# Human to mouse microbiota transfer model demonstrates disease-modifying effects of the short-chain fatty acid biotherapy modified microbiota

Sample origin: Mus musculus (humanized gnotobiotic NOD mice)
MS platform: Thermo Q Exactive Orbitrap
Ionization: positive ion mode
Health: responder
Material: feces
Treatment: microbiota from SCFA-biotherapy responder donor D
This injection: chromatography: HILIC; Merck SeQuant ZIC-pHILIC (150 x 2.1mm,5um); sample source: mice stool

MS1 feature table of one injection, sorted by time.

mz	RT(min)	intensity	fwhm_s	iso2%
311.1250	5.85	9.6e5	5	-
146.0604	5.85	9.6e5	48	-
352.1381	5.87	3.8e6	72	-
255.0867	5.87	3.7e6	60	-
248.0924	5.87	3.2e6	46	-
244.1184	5.87	2.2e6	81	-
284.1120	5.87	1.7e6	76	-
234.1341	5.87	1.2e6	54	-
262.1295	5.87	1.1e6	51	-
258.0976	5.87	1.0e6	59	-
268.1179	5.88	2.2e6	89	-
354.1542	5.88	1.3e6	39	-
492.4073	5.88	1.0e6	45	-
281.0921	5.90	2.9e6	56	-
264.1234	5.90	1.6e6	34	-
201.0764	5.90	1.5e6	63	-
286.1284	5.90	1.3e6	54	-
257.0813	5.90	1.0e6	50	-
266.1024	5.91	2.3e6	81	-
365.1449	5.91	1.8e6	42	-
241.1183	5.91	1.8e6	83	-
232.1185	5.91	1.6e6	43	-
217.0643	5.91	1.3e6	26	-
209.1542	5.91	9.7e5	13	-
192.0872	5.91	9.6e5	36	-
224.0922	5.93	2.1e6	81	-
183.1133	5.93	1.9e6	72	-
340.1391	5.93	1.7e6	37	-
274.1290	5.93	1.5e6	82	-
311.1834	5.93	1.1e6	74	-
235.1082	5.94	4.0e6	79	-
130.0866	5.94	1.5e6	58	-
192.0693	5.94	1.4e6	35	-
140.0709	5.94	1.4e6	91	-
297.1580	5.94	1.1e6	11	-
401.1423	5.94	9.1e5	11	-
141.1138	5.96	1.7e6	94	-
370.1497	5.96	1.0e6	49	-
289.1113	5.97	3.8e6	76	-
248.1142	5.97	2.1e6	97	-
174.0766	5.97	1.5e6	42	-
283.1418	5.99	3.3e6	64	-
294.0971	5.99	2.4e6	76	-
375.1764	5.99	1.0e6	47	-
351.1684	6.00	2.1e6	30	-
189.0697	6.00	1.2e6	49	-
168.1136	6.00	1.0e6	54	-
225.0763	6.02	1.9e6	81	-
156.0659	6.02	1.4e6	100	-
255.0657	6.05	4.7e6	67	-
270.0976	6.05	3.8e6	81	-
202.1080	6.05	1.9e6	79	-
190.1079	6.05	1.9e6	57	-
252.0870	6.05	1.6e6	87	-
271.1296	6.05	1.4e6	75	-
128.0709	6.05	1.4e6	48	-
273.1451	6.05	1.1e6	66	-
383.1535	6.05	9.7e5	48	-
214.1185	6.05	9.3e5	60	-
312.1078	6.06	4.1e6	64	-
151.0968	6.06	2.6e6	75	-
213.0987	6.06	1.3e6	72	-
168.0660	6.06	1.0e6	47	-
229.1183	6.08	1.8e6	56	-
304.1396	6.08	1.4e6	10	-
256.1300	6.08	1.3e6	47	-
101.0792	6.11	1.9e6	87	-
168.1235	6.11	1.2e6	69	-
203.0921	6.11	9.6e5	52	-
408.1677	6.12	1.2e6	55	-
309.0377	6.14	2.3e6	59	-
192.1389	6.14	1.1e6	76	-
110.0602	6.14	8.8e5	53	-
285.1571	6.20	2.6e6	48	-
365.1464	6.22	1.4e6	32	-
235.0607	6.32	1.6e6	60	-
563.1379	6.40	1.8e6	48	-
334.0893	6.40	9.3e5	53	-
134.0814	6.41	2.8e6	98	-
170.1009	6.43	1.7e6	89	-
130.1593	6.43	1.2e6	94	-
129.0549	6.43	1.0e6	59	-
118.0864	6.45	1.3e6	108	-
294.0670	6.49	3.0e6	82	-
274.1007	6.54	9.2e5	50	-
128.9537	6.63	1.2e6	73	-
295.0807	6.66	1.1e6	81	-
454.2939	6.68	9.5e5	40	-
195.1233	6.75	2.3e6	7	-
158.0816	6.94	3.7e6	88	-
124.0396	7.23	1.0e6	53	-
518.3492	7.30	1.3e6	21	-
276.1961	7.33	2.2e6	71	-
144.9825	7.44	3.9e6	18	-
271.0608	7.46	4.1e6	16	-
146.9807	7.46	1.8e6	16	-
195.1233	7.49	9.5e5	15	-
273.0755	7.50	1.3e6	10	-
379.2117	7.50	1.2e6	9	-
362.2543	7.52	3.7e6	6	-
452.3222	7.52	1.7e6	77	-
293.2118	7.52	9.3e5	6	-
630.2988	7.53	4.5e6	8	14
309.2065	7.53	1.8e6	13	-
291.1959	7.53	1.1e6	12	-
532.2942	7.53	9.2e5	5	-
325.1549	7.55	2.6e6	6	-
229.1438	7.55	1.1e6	6	-
181.0500	7.55	9.6e5	26	-
522.3559	7.56	4.7e6	7	-
524.3721	7.56	3.9e6	7	-
568.3415	7.56	1.9e6	8	-
544.3406	7.56	1.8e6	5	-
611.2671	7.56	1.4e6	5	-
464.3138	7.56	1.1e6	5	-
413.1740	7.56	8.8e5	10	-
255.0657	7.58	4.5e6	8	-
502.2927	7.58	2.5e6	6	-
355.1864	7.58	2.4e6	12	-
259.0967	7.58	2.1e6	5	-
238.0716	7.58	2.1e6	13	-
480.3459	7.58	1.9e6	6	-
651.3603	7.58	1.5e6	7	-
113.3349	7.58	1.5e6	5	-
482.3244	7.58	1.3e6	6	-
526.2938	7.58	1.3e6	5	-
279.1350	7.59	3.2e6	16	-
453.8455	7.59	2.3e6	9	-
190.0507	7.59	1.7e6	9	-
263.1033	7.59	1.3e6	4	-
423.1777	7.59	1.2e6	3	-
446.1562	7.59	1.2e6	5	-
369.1661	7.59	1.2e6	5	-
271.1658	7.59	1.0e6	9	-
281.0925	7.61	4.7e6	7	-
480.3094	7.61	3.0e6	8	-
701.4940	7.61	2.2e6	9	-
438.2984	7.61	1.9e6	5	-
395.1821	7.61	1.8e6	11	-
350.1564	7.61	1.4e6	8	-
373.1416	7.61	1.4e6	6	-
417.2022	7.61	1.3e6	5	-
302.1031	7.61	1.3e6	8	-
394.1502	7.61	1.2e6	8	-
396.1287	7.61	9.8e5	48	-
352.1392	7.62	4.5e6	6	-
324.1429	7.62	4.4e6	11	-
380.1336	7.62	4.1e6	8	-
253.0713	7.62	3.9e6	6	-
282.1328	7.62	3.9e6	59	-
326.1592	7.62	3.4e6	6	-
243.0867	7.62	3.4e6	5	-
168.1136	7.62	3.3e6	5	-
266.1246	7.62	3.2e6	5	-
219.0870	7.62	3.2e6	7	-
302.3059	7.62	2.9e6	13	-
412.2456	7.62	2.6e6	9	-
482.3610	7.62	2.4e6	6	-
379.1505	7.62	2.3e6	9	-
468.3071	7.62	2.3e6	6	-
361.1398	7.62	2.3e6	7	-
316.1391	7.62	2.3e6	24	-
368.1337	7.62	2.3e6	12	-
452.3115	7.62	2.1e6	6	-
352.1540	7.62	2.1e6	5	-
348.1448	7.62	2.0e6	6	-
448.2812	7.62	2.0e6	6	-
267.1133	7.62	1.9e6	4	-
277.1186	7.62	1.9e6	8	-
363.1559	7.62	1.8e6	8	-
310.1650	7.62	1.8e6	5	-
365.1712	7.62	1.8e6	12	-
397.1132	7.62	1.7e6	31	-
225.0764	7.62	1.6e6	15	-
238.1291	7.62	1.5e6	5	-
298.1427	7.62	1.5e6	27	-
243.0981	7.62	1.5e6	13	-
424.2822	7.62	1.4e6	5	-
240.1348	7.62	1.4e6	13	-
398.1449	7.62	1.3e6	4	-
332.1704	7.62	1.3e6	62	-
170.1010	7.62	1.2e6	5	-
476.2760	7.62	1.2e6	5	-
332.1132	7.62	1.2e6	5	-
444.2140	7.62	1.2e6	7	-
318.1172	7.62	1.2e6	9	-
218.0826	7.62	1.1e6	15	-
356.1334	7.62	1.1e6	32	-
227.1396	7.62	1.1e6	8	-
180.1025	7.62	1.1e6	44	-
360.1080	7.62	9.4e5	8	-
142.0866	7.64	4.5e6	8	-
228.1236	7.64	4.5e6	7	-
336.2532	7.64	4.4e6	5	-
338.1367	7.64	4.3e6	5	-
334.2381	7.64	4.3e6	5	-
323.1233	7.64	4.2e6	5	-
542.2717	7.64	4.1e6	9	-
268.1181	7.64	4.0e6	10	-
260.1283	7.64	4.0e6	5	-
